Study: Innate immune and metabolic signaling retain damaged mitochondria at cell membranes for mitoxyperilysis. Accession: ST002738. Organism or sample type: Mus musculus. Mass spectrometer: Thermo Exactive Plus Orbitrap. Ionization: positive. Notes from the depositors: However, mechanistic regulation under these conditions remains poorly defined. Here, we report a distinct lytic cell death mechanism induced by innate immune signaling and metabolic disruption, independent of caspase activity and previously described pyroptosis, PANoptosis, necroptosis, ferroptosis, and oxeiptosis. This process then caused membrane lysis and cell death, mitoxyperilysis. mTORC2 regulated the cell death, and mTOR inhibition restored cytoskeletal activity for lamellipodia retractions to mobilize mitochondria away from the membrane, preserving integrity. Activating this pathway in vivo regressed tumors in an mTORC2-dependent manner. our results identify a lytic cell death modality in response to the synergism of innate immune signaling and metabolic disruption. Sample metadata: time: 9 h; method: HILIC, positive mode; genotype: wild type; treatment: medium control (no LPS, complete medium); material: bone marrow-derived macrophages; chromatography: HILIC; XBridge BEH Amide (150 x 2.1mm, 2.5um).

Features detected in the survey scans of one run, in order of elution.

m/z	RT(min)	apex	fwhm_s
90.0629	14.70	3.0e5	17
489.9091	14.70	2.4e5	12
208.0135	14.70	2.4e5	14
540.9153	14.70	2.3e5	12
748.9314	14.70	2.2e5	12
542.9124	14.70	2.2e5	12
372.0683	14.70	2.2e5	17
260.0525	14.74	1.9e6	9
733.9943	14.74	1.6e6	9
735.9915	14.74	1.2e6	9
730.0002	14.74	6.7e5	9
411.9820	14.74	6.1e5	19
330.0578	14.74	4.8e5	19
263.1384	14.74	4.2e5	10
466.9824	14.74	4.1e5	9
219.0262	14.74	3.7e5	9
468.9794	14.74	2.8e5	17
409.9849	14.74	2.7e5	19
517.9887	14.74	2.6e5	10
62.0602	14.78	3.1e6	7
222.0969	14.78	2.6e6	12
229.1543	14.78	2.1e6	10
353.1156	14.78	1.5e6	12
133.0989	14.78	1.0e6	10
208.0636	14.78	8.8e5	12
122.0811	14.78	8.4e5	12
87.0934	14.78	6.8e5	10
223.9979	14.78	6.7e5	10
145.0495	14.78	6.0e5	12
245.0585	14.78	5.7e5	10
248.0422	14.78	5.3e5	12
265.0242	14.78	4.9e5	10
115.0753	14.78	4.6e5	12
189.0576	14.78	4.3e5	10
80.0494	14.78	4.2e5	10
170.0577	14.78	3.6e5	9
307.1103	14.78	3.2e5	10
162.0760	14.78	2.8e5	12
657.2333	14.82	3.1e6	7
284.0983	14.82	2.2e6	10
144.0655	14.82	2.1e6	12
168.0654	14.82	1.6e6	12
292.1020	14.82	1.4e6	7
126.0549	14.82	1.3e6	10
334.1124	14.82	1.3e6	10
85.0284	14.82	1.0e6	10
180.0865	14.82	7.1e5	10
127.0389	14.82	4.5e5	10
137.0458	14.82	4.2e5	10
70.0652	14.82	3.5e5	12
90.0630	14.82	3.4e5	9
158.1539	14.82	3.2e5	17
496.1655	14.82	2.9e5	10
128.0705	14.82	2.9e5	12
158.1651	14.82	2.8e5	26
130.0500	14.82	2.4e5	10
111.0916	14.86	1.2e6	47
244.0786	14.86	3.0e5	9
136.0750	14.86	2.5e5	12
132.1209	14.90	8.2e5	7
203.0524	14.90	3.2e5	12
546.6136	14.94	3.3e6	18
552.6047	14.94	1.5e6	18
544.6165	14.94	1.2e6	18
180.1260	14.94	7.3e5	14
662.5295	14.97	3.1e6	18
668.5207	14.97	3.0e6	18
436.6868	14.97	3.0e6	20
494.6457	14.97	2.8e6	20
786.4333	14.97	1.9e6	18
778.4451	14.97	1.8e6	18
602.5745	14.97	1.7e6	18
840.3972	14.97	1.4e6	16
670.5178	14.97	1.4e6	18
612.5586	14.97	1.3e6	18
842.3943	14.97	1.2e6	18
898.3567	14.97	1.0e6	16
838.4001	14.97	9.7e5	18
660.5323	14.97	9.5e5	18
320.7696	14.97	8.9e5	20
788.4304	14.97	8.7e5	18
496.6427	14.97	8.4e5	18
844.3913	14.97	8.0e5	16
896.3597	14.97	8.0e5	14
438.6838	14.97	6.2e5	18
213.1095	14.97	6.1e5	79
836.4029	14.97	5.8e5	16
776.4482	14.97	5.1e5	16
185.0477	14.97	4.6e5	16
614.5555	14.97	4.3e5	18
80.9284	14.97	4.3e5	9
846.3885	14.97	3.6e5	16
894.3625	14.97	3.3e5	16
790.4276	14.97	2.8e5	18
765.5068	14.97	2.7e5	14
724.4815	15.01	2.9e6	18
722.4844	15.01	2.6e6	18
726.4786	15.01	2.0e6	18
720.4873	15.01	1.7e6	16
112.1120	15.01	1.0e6	11
